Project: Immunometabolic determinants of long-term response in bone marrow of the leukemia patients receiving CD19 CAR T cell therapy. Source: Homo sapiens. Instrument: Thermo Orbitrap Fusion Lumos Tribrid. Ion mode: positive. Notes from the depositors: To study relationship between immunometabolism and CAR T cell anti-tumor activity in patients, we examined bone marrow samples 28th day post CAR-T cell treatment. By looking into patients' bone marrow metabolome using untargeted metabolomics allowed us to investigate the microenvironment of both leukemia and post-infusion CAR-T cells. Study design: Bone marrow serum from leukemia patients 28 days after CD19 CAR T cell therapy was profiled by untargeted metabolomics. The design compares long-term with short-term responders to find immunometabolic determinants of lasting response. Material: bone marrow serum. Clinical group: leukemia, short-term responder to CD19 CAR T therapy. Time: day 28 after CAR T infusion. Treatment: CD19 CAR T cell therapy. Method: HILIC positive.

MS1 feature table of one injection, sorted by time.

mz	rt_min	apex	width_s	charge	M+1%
367.2378	3.79	1.6e5	29	-	-
124.0869	3.80	1.8e6	4	-	-
206.1023	3.80	5.5e5	19	-	-
310.2014	3.80	1.7e5	37	-	-
199.1804	3.80	1.7e5	41	-	-
454.2929	3.81	1.9e5	37	-	-
354.3367	3.81	1.8e5	40	-	-
168.9825	3.81	1.8e5	31	-	-
84.0637	3.81	1.6e5	12	-	-
299.1620	3.82	2.4e5	16	-	-
287.1101	3.82	1.9e5	36	-	-
578.2543	3.83	2.9e5	22	-	-
210.0091	3.83	2.4e5	24	-	-
163.0502	3.83	2.0e5	35	-	-
102.0913	3.84	3.5e5	28	-	-
186.9939	3.84	2.3e5	20	-	-
283.0786	3.84	2.2e5	5	-	-
499.3484	3.84	1.9e5	41	-	-
141.1022	3.85	2.2e5	20	-	-
265.1563	3.85	2.1e5	5	-	-
570.3555	3.85	1.8e5	9	-	-
213.1133	3.85	1.8e5	37	-	-
257.1133	3.86	1.5e6	20	1	12
128.0818	3.86	2.9e5	18	-	-
169.0971	3.86	2.5e5	27	-	-
152.0473	3.86	2.0e5	50	-	-
290.2691	3.86	1.9e5	14	-	-
491.2835	3.86	1.7e5	33	-	-
88.0756	3.87	5.3e5	47	-	-
232.9982	3.87	3.2e5	34	-	-
97.0396	3.87	3.2e5	35	-	-
84.0808	3.87	1.7e5	29	-	-
124.0869	3.89	1.9e6	6	-	-
178.2896	3.89	5.2e5	3	-	-
115.0631	3.90	9.3e5	3	-	-
191.1543	3.90	2.4e5	13	-	-
150.0994	3.90	2.0e5	32	-	-
136.0480	3.90	7.5e5	3	-	-
122.0712	3.90	4.6e5	38	-	-
716.5224	3.90	2.8e5	12	1	43
